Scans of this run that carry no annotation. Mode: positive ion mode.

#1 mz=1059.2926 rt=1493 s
267.048 (21), 281.080 (47), 282.086 (27), 283.078 (39), 355.096 (69), 356.075 (71), 357.089 (100), 358.098 (58), 359.079 (24), 430.087 (26), 431.075 (45), 432.072 (37), 505.084 (35), 506.106 (32)

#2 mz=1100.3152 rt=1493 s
341.360 (13), 355.053 (72), 475.312 (19), 735.450 (36), 755.355 (14), 804.646 (34), 936.773 (25), 980.416 (20), 982.706 (26), 1051.260 (20), 1056.598 (16), 1068.765 (24), 1074.754 (18), 1082.101 (100)

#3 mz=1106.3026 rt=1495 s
673.353 (14), 761.921 (11), 785.460 (12), 990.738 (11), 991.600 (12), 1022.277 (24), 1047.561 (11), 1048.720 (18), 1049.668 (12), 1074.845 (100), 1075.589 (13), 1076.619 (23), 1077.718 (22), 1088.876 (12)

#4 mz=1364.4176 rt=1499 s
986.564 (31), 1039.595 (68), 1126.873 (100), 1176.865 (24), 1189.180 (48), 1249.445 (33), 1276.946 (44), 1280.730 (25), 1302.593 (31), 1303.802 (85), 1305.338 (24), 1306.093 (27), 1346.929 (27), 1347.824 (41)

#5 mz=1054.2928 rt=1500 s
147.065 (36), 149.044 (60), 207.032 (27), 221.084 (100), 225.042 (45), 281.050 (90), 282.051 (35), 299.060 (46), 341.017 (75), 342.017 (31), 355.069 (85), 356.070 (47), 359.027 (34), 415.036 (35)

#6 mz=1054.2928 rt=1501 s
147.065 (25), 149.045 (49), 207.032 (26), 221.084 (91), 225.042 (37), 266.998 (22), 281.051 (100), 285.009 (26), 299.061 (42), 341.017 (70), 355.069 (100), 359.027 (32), 400.984 (20), 415.036 (35)

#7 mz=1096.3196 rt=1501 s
459.247 (30), 465.440 (51), 762.821 (48), 788.662 (69), 789.341 (33), 815.409 (63), 828.527 (43), 865.397 (38), 888.424 (53), 1023.896 (32), 1037.864 (67), 1039.658 (100), 1079.000 (46), 1093.400 (40)

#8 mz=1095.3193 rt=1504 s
344.849 (17), 429.276 (18), 430.323 (25), 787.780 (41), 788.596 (28), 789.501 (27), 902.816 (20), 938.422 (16), 1036.729 (21), 1038.290 (26), 1060.304 (18), 1075.881 (100), 1077.725 (46), 1078.753 (69)

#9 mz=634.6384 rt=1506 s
264.199 (45), 265.186 (57), 266.174 (23), 282.133 (5), 283.177 (6), 284.167 (3), 368.265 (3), 369.318 (5), 370.305 (3), 603.571 (4), 604.541 (14), 614.673 (3), 615.597 (21), 616.523 (100)

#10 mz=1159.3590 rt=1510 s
237.075 (100), 238.034 (36), 238.997 (34), 311.079 (55), 355.029 (36), 371.070 (35), 430.097 (36), 447.266 (39), 606.958 (52), 608.180 (51), 683.362 (46), 1027.742 (54), 1141.584 (70), 1142.739 (48)

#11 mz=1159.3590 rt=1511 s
237.095 (100), 238.161 (56), 311.119 (22), 312.144 (29), 355.177 (21), 371.041 (20), 445.178 (26), 1026.722 (32), 1071.053 (31), 1074.148 (36), 1099.785 (39), 1123.094 (23), 1140.943 (64), 1141.824 (65)

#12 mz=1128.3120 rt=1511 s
147.065 (33), 149.045 (53), 207.032 (32), 221.084 (100), 225.042 (47), 266.999 (29), 281.051 (90), 285.009 (26), 299.061 (40), 341.017 (82), 342.018 (33), 355.069 (79), 356.070 (40), 359.028 (39)

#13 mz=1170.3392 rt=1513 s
526.423 (37), 797.681 (62), 917.701 (17), 919.297 (19), 937.449 (18), 1089.650 (12), 1110.191 (32), 1118.670 (28), 1135.466 (37), 1142.762 (21), 1152.467 (31), 1153.552 (26), 1154.758 (100)

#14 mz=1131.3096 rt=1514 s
147.065 (37), 149.044 (66), 207.032 (33), 221.084 (100), 225.043 (46), 281.051 (71), 282.051 (33), 299.062 (34), 341.017 (68), 342.018 (42), 343.014 (38), 355.069 (71), 356.070 (51), 357.067 (37)

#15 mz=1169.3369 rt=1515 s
750.656 (100), 1106.372 (38), 1111.216 (97), 1116.035 (41), 1126.467 (94), 1139.484 (61), 1151.778 (92)

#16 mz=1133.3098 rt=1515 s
147.065 (42), 149.045 (75), 221.084 (100), 222.084 (43), 225.043 (49), 281.051 (67), 282.051 (48), 283.048 (45), 341.017 (54), 342.018 (42), 343.015 (61), 355.069 (48), 356.070 (47), 357.067 (54)

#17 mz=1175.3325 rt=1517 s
355.120 (14), 355.951 (18), 689.481 (23), 750.448 (57), 755.220 (18), 922.347 (67), 1024.528 (30), 1086.805 (27), 1090.367 (14), 1126.383 (39), 1136.046 (31), 1138.940 (23), 1145.768 (38), 1157.885 (100)

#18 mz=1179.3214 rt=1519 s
589.591 (26), 820.516 (27), 928.441 (28), 1043.919 (25), 1059.511 (81), 1064.604 (47), 1078.812 (23), 1095.533 (30), 1120.684 (53), 1134.856 (32), 1146.916 (30), 1150.292 (22), 1161.976 (48), 1162.800 (100)

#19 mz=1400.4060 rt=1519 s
163.060 (6), 207.067 (8), 223.064 (12), 237.079 (100), 238.079 (36), 239.075 (22), 430.799 (5), 441.959 (4), 583.241 (4), 762.364 (4), 863.334 (4), 986.404 (4), 1172.624 (5), 1247.939 (5)

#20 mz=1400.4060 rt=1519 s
1055.180 (3), 1127.169 (3), 1128.249 (5), 1129.199 (6), 1349.348 (3), 1350.519 (36), 1351.178 (100)

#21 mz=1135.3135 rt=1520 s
283.016 (38), 343.002 (43), 343.959 (38), 344.955 (27), 355.054 (38), 356.070 (51), 357.054 (100), 358.068 (61), 359.029 (44), 430.073 (50), 431.050 (100), 432.084 (86), 433.086 (66), 434.079 (31)

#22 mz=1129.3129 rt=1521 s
147.065 (33), 149.044 (52), 207.032 (32), 221.084 (100), 225.042 (41), 266.999 (28), 281.051 (73), 282.051 (27), 299.061 (39), 341.017 (68), 342.017 (30), 355.069 (66), 359.027 (28), 415.035 (24)

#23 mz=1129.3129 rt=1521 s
147.065 (28), 149.044 (58), 207.031 (31), 221.084 (100), 225.042 (51), 281.050 (86), 282.051 (30), 285.009 (26), 299.061 (36), 341.017 (62), 342.018 (31), 355.069 (83), 356.070 (33), 359.028 (35)

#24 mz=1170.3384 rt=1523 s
826.699 (20), 919.796 (26), 1075.603 (100), 1112.488 (96), 1129.711 (55), 1140.317 (50), 1141.598 (30), 1147.539 (72), 1153.632 (88)

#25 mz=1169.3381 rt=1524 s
668.503 (28), 795.732 (36), 859.602 (41), 885.019 (21), 931.491 (20), 978.095 (37), 1052.668 (18), 1115.663 (40), 1131.697 (20), 1133.679 (43), 1143.117 (20), 1148.672 (29), 1150.676 (100), 1162.356 (39)

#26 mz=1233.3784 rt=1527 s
101.097 (6), 142.832 (5), 157.132 (7), 207.068 (9), 237.079 (100), 238.079 (23), 239.075 (17), 254.121 (5), 272.930 (6), 593.441 (6), 605.881 (6), 1001.227 (7), 1036.704 (6), 1193.701 (7)

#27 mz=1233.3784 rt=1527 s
280.974 (31), 311.068 (57), 341.022 (53), 355.051 (100), 356.089 (41), 371.072 (50), 459.179 (33), 461.068 (32), 503.211 (36), 535.192 (45), 979.016 (46), 1176.731 (30), 1215.893 (54), 1216.856 (33)

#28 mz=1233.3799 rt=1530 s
102.940 (6), 150.044 (5), 196.873 (5), 211.924 (5), 237.079 (100), 238.080 (23), 266.885 (6), 291.687 (7), 371.415 (6), 379.891 (7), 450.192 (6), 609.868 (6), 925.988 (6)

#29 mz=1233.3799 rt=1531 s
280.990 (54), 310.959 (82), 312.097 (38), 355.001 (64), 386.093 (37), 429.037 (55), 533.048 (39), 608.144 (48), 1144.904 (100), 1148.167 (56), 1172.675 (63), 1173.648 (71), 1214.781 (62), 1215.639 (44)

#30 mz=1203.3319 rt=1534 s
147.065 (27), 149.045 (58), 207.032 (37), 221.084 (98), 225.043 (52), 266.999 (27), 281.051 (100), 285.009 (30), 299.061 (47), 341.017 (82), 342.018 (30), 355.069 (63), 356.071 (30), 359.028 (34)

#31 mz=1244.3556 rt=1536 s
933.689 (36), 1191.052 (25), 1192.603 (43), 1198.775 (28), 1206.617 (16), 1224.434 (20), 1226.015 (48), 1226.898 (100)

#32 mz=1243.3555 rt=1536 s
744.314 (7), 958.540 (11), 1207.121 (10), 1220.302 (6), 1224.902 (100), 1225.889 (28)

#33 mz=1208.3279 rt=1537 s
281.065 (35), 282.992 (42), 342.929 (31), 354.973 (46), 356.017 (44), 356.979 (67), 357.958 (38), 429.082 (45), 430.040 (47), 431.026 (100), 431.990 (64), 433.062 (55), 504.983 (34), 507.037 (32)

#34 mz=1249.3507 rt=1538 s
341.963 (40), 401.069 (39), 428.983 (68), 618.653 (81), 978.046 (100), 1144.019 (40), 1160.728 (51), 1188.776 (53), 1190.602 (33), 1191.300 (52), 1200.292 (53), 1204.878 (49), 1214.482 (60), 1231.269 (73)

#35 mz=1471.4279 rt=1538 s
977.096 (3), 1125.096 (5), 1126.926 (6), 1187.083 (3), 1200.484 (3), 1201.211 (5), 1410.344 (4), 1418.442 (2), 1420.512 (3), 1421.631 (6), 1423.198 (100), 1423.990 (2), 1451.127 (4)

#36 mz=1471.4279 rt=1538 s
947.437 (2), 1126.367 (4), 1140.854 (17), 1189.963 (6), 1199.338 (4), 1354.764 (2), 1421.067 (12), 1422.308 (100), 1434.679 (2), 1453.562 (6)

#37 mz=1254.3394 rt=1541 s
774.847 (16), 807.124 (11), 809.474 (11), 850.523 (15), 948.784 (16), 1021.056 (10), 1168.891 (18), 1193.877 (58), 1196.717 (30), 1205.067 (16), 1208.625 (61), 1209.681 (51), 1223.795 (25), 1236.548 (100)

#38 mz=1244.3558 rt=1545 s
755.304 (16), 835.344 (33), 912.625 (9), 1111.802 (14), 1154.803 (19), 1187.220 (22), 1192.474 (27), 1202.765 (36), 1208.785 (13), 1225.631 (100), 1226.798 (59), 1231.128 (13)

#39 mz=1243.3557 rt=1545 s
632.708 (5), 748.747 (5), 897.829 (7), 1067.440 (11), 1111.011 (5), 1111.613 (12), 1187.692 (4), 1203.643 (9), 1207.738 (10), 1219.942 (4), 1224.808 (100), 1225.958 (83), 1228.910 (5), 1234.331 (6)

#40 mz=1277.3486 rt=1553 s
149.045 (60), 207.032 (28), 221.084 (100), 225.043 (50), 266.999 (34), 281.051 (94), 282.051 (27), 285.009 (31), 299.061 (48), 341.017 (80), 342.018 (27), 355.069 (69), 356.070 (25), 359.028 (38)

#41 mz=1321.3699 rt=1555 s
641.597 (66), 996.914 (63), 1210.709 (80), 1261.123 (44), 1263.120 (17), 1268.814 (38), 1279.958 (22), 1303.863 (100), 1307.334 (20)

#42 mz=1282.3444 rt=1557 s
281.061 (36), 283.066 (28), 343.054 (45), 355.027 (71), 356.074 (54), 357.095 (92), 358.088 (55), 429.040 (44), 430.079 (58), 431.073 (100), 432.111 (48), 504.202 (29), 505.070 (28), 507.111 (29)

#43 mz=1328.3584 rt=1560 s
415.099 (30), 700.738 (15), 779.422 (14), 1070.877 (18), 1182.761 (20), 1191.470 (16), 1211.759 (17), 1240.665 (21), 1244.754 (22), 1267.011 (100), 1270.943 (28), 1284.972 (30), 1290.712 (28), 1311.093 (22)

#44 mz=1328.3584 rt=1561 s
341.979 (27), 642.272 (31), 899.738 (20), 992.842 (15), 1166.877 (20), 1182.163 (14), 1210.702 (17), 1240.739 (19), 1243.604 (22), 1248.288 (24), 1268.882 (24), 1273.957 (20), 1309.821 (100), 1310.916 (33)

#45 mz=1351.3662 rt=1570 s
147.065 (37), 149.045 (63), 207.032 (40), 221.084 (91), 225.042 (55), 239.094 (22), 266.999 (30), 281.050 (100), 285.009 (31), 299.061 (47), 341.017 (70), 342.018 (21), 355.069 (56), 359.027 (30)

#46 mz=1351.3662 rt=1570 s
147.065 (26), 149.045 (56), 207.032 (40), 221.084 (92), 225.042 (50), 266.998 (28), 281.051 (100), 282.051 (23), 285.010 (31), 299.062 (39), 341.017 (80), 355.069 (52), 359.027 (29), 415.036 (24)

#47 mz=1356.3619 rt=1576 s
147.064 (35), 149.045 (100), 207.032 (54), 221.085 (86), 223.082 (42), 281.050 (79), 282.052 (71), 343.014 (41), 356.072 (53), 361.031 (43), 420.335 (41), 640.572 (39), 671.726 (41), 679.963 (41)

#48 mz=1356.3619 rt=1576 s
281.126 (35), 283.203 (28), 341.064 (41), 343.005 (43), 355.069 (38), 356.097 (33), 357.058 (69), 358.135 (30), 429.030 (43), 430.152 (73), 431.159 (100), 432.188 (35), 503.057 (30), 505.237 (25)

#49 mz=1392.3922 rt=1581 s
1230.839 (64), 1335.672 (98), 1345.871 (84), 1349.817 (54), 1374.298 (100), 1376.400 (33)

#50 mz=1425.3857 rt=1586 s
147.065 (43), 149.045 (69), 207.032 (36), 221.084 (100), 225.042 (60), 239.094 (21), 266.998 (29), 281.051 (92), 285.009 (30), 299.061 (52), 341.017 (79), 342.018 (24), 355.069 (53), 359.026 (33)

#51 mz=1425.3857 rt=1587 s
147.065 (29), 149.044 (55), 207.032 (44), 221.083 (95), 225.042 (71), 239.096 (24), 266.998 (37), 281.050 (100), 285.008 (28), 299.061 (47), 341.017 (73), 342.015 (21), 355.069 (52), 359.028 (47)

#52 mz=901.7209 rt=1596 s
599.515 (8), 621.549 (100), 622.461 (11)

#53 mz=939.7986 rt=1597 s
127.902 (76), 198.036 (84), 353.383 (76), 357.312 (81), 767.122 (100)

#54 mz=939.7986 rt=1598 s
597.674 (15), 598.557 (14), 599.426 (76), 655.476 (16), 657.632 (17), 659.589 (16), 660.471 (13), 669.479 (18), 879.674 (100), 881.752 (18), 905.711 (14), 907.719 (29), 921.854 (54), 922.832 (34)

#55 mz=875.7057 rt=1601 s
573.478 (3), 575.495 (3), 593.422 (2), 595.481 (28), 596.511 (2), 597.490 (32), 598.476 (2), 619.471 (32), 620.407 (2), 621.475 (4), 623.570 (1), 857.712 (1), 858.741 (1), 875.715 (100)

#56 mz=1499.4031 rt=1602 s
327.037 (12), 341.179 (18), 342.090 (17), 355.167 (30), 356.093 (12), 357.123 (8), 429.072 (100), 430.147 (52), 431.189 (6), 503.113 (26), 504.056 (6), 505.283 (18), 1440.617 (7), 1466.313 (8)

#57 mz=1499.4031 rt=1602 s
325.049 (23), 327.185 (32), 341.108 (85), 355.128 (60), 356.215 (19), 429.161 (100), 430.239 (16), 503.058 (33), 504.030 (22), 874.033 (16), 946.782 (19), 1243.041 (33), 1465.225 (19), 1465.972 (21)

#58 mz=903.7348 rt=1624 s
599.448 (5), 601.462 (11), 602.446 (4), 603.477 (4), 604.477 (3), 605.507 (2), 621.460 (57), 622.524 (5), 623.447 (100), 624.411 (8), 885.741 (9), 886.736 (4)

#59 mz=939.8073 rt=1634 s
172.944 (73), 346.974 (77), 391.349 (75), 482.651 (72), 596.234 (74), 669.670 (100), 795.333 (63), 879.713 (96)

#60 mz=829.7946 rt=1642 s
523.547 (44), 524.438 (25), 525.430 (2), 570.655 (100), 571.335 (65), 572.257 (5), 812.689 (4), 813.663 (4)

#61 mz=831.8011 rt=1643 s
523.443 (12), 524.459 (32), 525.437 (33), 570.507 (25), 571.543 (85), 572.498 (100), 814.710 (9)

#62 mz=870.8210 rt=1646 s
268.287 (4), 571.471 (7), 573.374 (29), 575.448 (27), 577.511 (3), 588.387 (5), 590.575 (5), 597.533 (21), 599.478 (21), 600.475 (20), 614.528 (3), 835.714 (9), 852.767 (16), 853.614 (100)

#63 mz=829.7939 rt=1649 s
523.436 (20), 524.426 (37), 569.582 (3), 570.591 (51), 571.501 (100), 813.653 (8)

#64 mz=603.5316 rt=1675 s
135.031 (13), 149.072 (11), 151.086 (5), 163.160 (6), 165.123 (5), 245.206 (5), 247.262 (23), 265.232 (100), 319.259 (15), 321.278 (17), 339.320 (31), 341.377 (8), 529.506 (16), 603.528 (76)

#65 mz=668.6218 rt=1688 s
369.280 (38), 370.300 (100), 371.368 (68), 651.411 (9)

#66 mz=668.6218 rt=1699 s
161.178 (2), 230.116 (3), 260.135 (3), 350.172 (6), 369.326 (35), 370.391 (100), 371.383 (50), 417.108 (3), 526.367 (3), 549.417 (3), 608.397 (4), 609.471 (3), 650.556 (6), 651.660 (10)

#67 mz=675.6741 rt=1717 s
247.252 (4), 305.263 (60), 306.251 (100), 307.289 (37), 308.357 (3), 369.283 (47), 619.226 (2), 657.539 (4), 659.649 (2)

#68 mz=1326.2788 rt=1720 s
627.478 (68), 869.162 (100), 1110.980 (44), 1265.705 (27), 1266.789 (88), 1267.942 (35), 1268.660 (28), 1269.798 (84), 1280.969 (36), 1296.390 (62), 1308.915 (99)

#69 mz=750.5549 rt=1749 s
207.224 (4), 390.285 (8), 453.184 (5), 607.443 (6), 626.625 (29), 637.376 (3), 663.419 (100), 692.469 (6), 693.337 (8), 704.893 (4), 707.186 (5), 714.654 (5), 732.598 (8), 733.530 (4)

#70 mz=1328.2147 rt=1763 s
675.480 (86), 1073.860 (26), 1094.040 (26), 1243.526 (31), 1252.094 (39), 1268.241 (66), 1269.661 (53), 1272.389 (34), 1286.979 (35), 1291.398 (47), 1292.193 (26), 1298.050 (26), 1310.348 (100), 1311.007 (28)

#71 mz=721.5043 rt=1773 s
351.331 (25), 352.239 (64), 353.184 (56), 377.319 (21), 397.230 (45), 469.145 (30), 576.899 (25), 595.265 (36), 597.561 (54), 636.435 (57), 663.552 (83), 685.244 (21), 703.175 (100), 704.365 (76)

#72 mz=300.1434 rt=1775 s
81.084 (12), 140.147 (6), 164.160 (6), 181.148 (5), 182.026 (18), 243.183 (61), 245.208 (9), 263.987 (7), 282.242 (100), 283.248 (10)

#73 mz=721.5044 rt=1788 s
351.314 (100), 352.273 (34), 574.547 (25), 595.231 (24), 597.435 (36), 605.111 (44), 606.101 (33), 636.491 (75), 661.328 (68), 663.544 (31), 702.461 (30), 703.771 (73), 704.505 (46), 705.401 (29)

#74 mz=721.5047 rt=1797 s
351.344 (67), 352.359 (32), 397.388 (25), 465.514 (25), 469.464 (27), 595.311 (47), 596.695 (26), 597.466 (82), 603.625 (39), 662.805 (28), 663.537 (100), 677.777 (26), 703.911 (36), 706.419 (30)

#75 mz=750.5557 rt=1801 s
379.962 (3), 390.339 (5), 607.378 (4), 626.631 (15), 633.010 (4), 662.748 (8), 663.443 (100), 665.256 (3), 690.494 (6), 691.305 (4), 692.402 (16), 714.653 (3), 732.481 (3), 733.563 (3)

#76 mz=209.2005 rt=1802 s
100.137 (11), 139.095 (41), 149.074 (100), 153.103 (7), 167.078 (60), 167.931 (7), 182.215 (52), 189.859 (4), 190.993 (80), 192.185 (2)

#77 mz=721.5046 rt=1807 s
351.198 (27), 352.182 (36), 353.148 (77), 397.245 (69), 597.436 (24), 604.862 (62), 636.445 (72), 637.047 (47), 661.230 (57), 662.217 (35), 663.353 (96), 702.710 (30), 703.575 (100), 704.384 (42)

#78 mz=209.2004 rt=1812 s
100.136 (10), 101.111 (2), 139.119 (41), 148.973 (100), 152.108 (5), 167.036 (48), 182.163 (44), 190.997 (88)

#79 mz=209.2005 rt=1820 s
136.111 (2), 139.014 (39), 148.963 (100), 153.172 (7), 166.977 (45), 167.931 (5), 190.957 (67)

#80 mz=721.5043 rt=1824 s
100.125 (81), 149.869 (76), 151.137 (83), 151.959 (76), 238.221 (81), 277.309 (74), 316.845 (88), 351.214 (82), 361.951 (83), 508.293 (77), 608.570 (78), 670.969 (100)

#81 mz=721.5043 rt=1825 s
351.227 (32), 397.306 (35), 443.394 (57), 595.390 (50), 597.471 (100), 606.111 (37), 636.213 (88), 637.026 (41), 661.338 (89), 662.206 (42), 663.441 (69), 702.877 (57), 703.513 (30), 704.536 (39)

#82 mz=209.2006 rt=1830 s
139.132 (43), 148.926 (100), 153.043 (5), 167.055 (58), 167.933 (2), 191.025 (61), 192.118 (4)

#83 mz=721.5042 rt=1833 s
96.052 (76), 106.124 (79), 308.375 (86), 341.234 (84), 354.722 (85), 512.495 (80), 529.133 (100)

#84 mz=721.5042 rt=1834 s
397.178 (63), 501.044 (27), 594.214 (26), 595.298 (33), 597.394 (53), 636.118 (100), 636.745 (26), 647.480 (33), 661.407 (64), 662.420 (21), 663.248 (43), 702.890 (83), 703.731 (41), 704.638 (47)

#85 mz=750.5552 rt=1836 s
489.437 (6), 607.477 (17), 626.448 (21), 634.378 (3), 635.153 (5), 663.340 (100), 665.059 (4), 669.141 (4), 691.041 (5), 692.477 (17), 693.363 (4), 715.359 (8), 732.698 (12), 750.546 (56)

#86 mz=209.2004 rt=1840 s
100.005 (6), 138.953 (34), 148.942 (100), 152.121 (3), 153.069 (5), 167.007 (33), 168.035 (6), 177.049 (3), 182.217 (31), 188.166 (4), 190.986 (75), 206.190 (3)

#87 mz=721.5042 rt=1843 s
139.828 (74), 150.872 (73), 168.921 (90), 173.187 (76), 182.918 (80), 203.216 (80), 249.868 (76), 279.214 (100), 356.417 (81), 440.740 (84), 602.401 (84), 607.515 (84)

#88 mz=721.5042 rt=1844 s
352.301 (18), 397.239 (39), 576.302 (22), 595.424 (38), 597.374 (36), 605.945 (31), 636.265 (100), 637.132 (22), 661.145 (37), 663.399 (17), 677.245 (27), 702.583 (44), 703.547 (64), 704.549 (44)

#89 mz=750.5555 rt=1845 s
450.330 (4), 607.456 (18), 614.956 (5), 626.583 (21), 632.470 (5), 634.505 (4), 656.643 (4), 663.395 (100), 665.819 (13), 690.492 (6), 692.515 (18), 714.381 (5), 732.504 (6), 733.283 (5)

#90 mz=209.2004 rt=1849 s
69.093 (3), 110.088 (7), 138.076 (2), 139.072 (31), 148.971 (100), 166.948 (39), 182.197 (31), 191.072 (77)

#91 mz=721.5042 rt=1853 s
397.304 (38), 442.403 (45), 533.429 (56), 580.255 (37), 595.044 (93), 597.581 (38), 636.154 (100), 636.834 (76), 639.349 (35), 661.702 (33), 663.415 (81), 702.812 (45), 703.674 (44), 704.544 (42)

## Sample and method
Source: Homo sapiens
MS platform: LTQ Velos ETD
Study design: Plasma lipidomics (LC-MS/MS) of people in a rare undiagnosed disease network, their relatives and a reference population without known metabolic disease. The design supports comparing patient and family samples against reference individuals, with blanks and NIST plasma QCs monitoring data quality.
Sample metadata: method: LC-MS/MS lipidomics positive mode; clinical group: undiagnosed disease network participant (proband or relative); material: blood plasma
Data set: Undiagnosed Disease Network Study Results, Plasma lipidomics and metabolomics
